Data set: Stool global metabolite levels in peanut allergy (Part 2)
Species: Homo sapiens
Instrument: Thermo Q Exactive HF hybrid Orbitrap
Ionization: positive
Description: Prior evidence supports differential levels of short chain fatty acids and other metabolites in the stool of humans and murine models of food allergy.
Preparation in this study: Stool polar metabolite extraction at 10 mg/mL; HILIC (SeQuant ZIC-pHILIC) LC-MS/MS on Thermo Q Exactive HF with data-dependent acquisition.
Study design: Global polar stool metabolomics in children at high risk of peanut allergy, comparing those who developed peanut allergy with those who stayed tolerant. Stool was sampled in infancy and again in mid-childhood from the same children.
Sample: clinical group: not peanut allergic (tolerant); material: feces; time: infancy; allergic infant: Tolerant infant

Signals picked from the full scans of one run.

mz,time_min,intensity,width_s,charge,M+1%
712.4346,3.46,2.5e5,16,1,69
215.1392,3.46,2.4e5,14,-,-
480.2492,3.46,2.4e5,18,-,-
446.2775,3.46,2.3e5,12,-,-
431.2750,3.46,2.2e5,31,-,-
442.2067,3.46,2.2e5,12,-,-
399.3252,3.46,2.0e5,10,-,-
417.3355,3.46,1.9e5,16,-,-
449.3265,3.46,1.8e5,16,-,-
569.3274,3.46,1.5e5,10,-,-
413.3052,3.46,1.5e5,20,-,-
285.1809,3.46,1.5e5,10,-,-
191.0848,3.46,1.4e5,12,-,-
300.3466,3.46,1.2e5,19,-,-
587.9161,3.46,1.1e5,16,-,-
305.2322,3.50,8.1e5,10,-,-
896.5559,3.50,7.6e5,8,-,-
491.2864,3.50,6.4e5,12,-,-
668.4073,3.50,6.2e5,12,1,35
641.3208,3.50,6.1e5,8,1,46
371.2596,3.50,5.6e5,14,1,32
265.1543,3.50,4.4e5,12,-,-
203.1392,3.50,3.6e5,10,-,-
163.0394,3.50,3.3e5,18,-,-
445.2646,3.50,3.0e5,8,-,-
407.2788,3.50,2.9e5,14,-,-
316.2226,3.50,2.6e5,14,-,-
474.2599,3.50,2.3e5,12,-,-
291.1706,3.50,2.0e5,19,-,-
468.2889,3.50,1.6e5,16,-,-
673.3053,3.50,1.5e5,14,-,-
431.3170,3.50,1.5e5,14,-,-
386.2370,3.50,1.5e5,13,-,-
447.3104,3.50,1.4e5,34,-,-
301.1551,3.50,1.3e5,8,-,-
357.2120,3.53,8.0e5,10,-,-
536.3286,3.53,6.4e5,14,1,43
817.5820,3.53,6.2e5,8,-,-
371.2577,3.53,5.9e5,12,1,30
392.3172,3.53,5.8e5,14,-,-
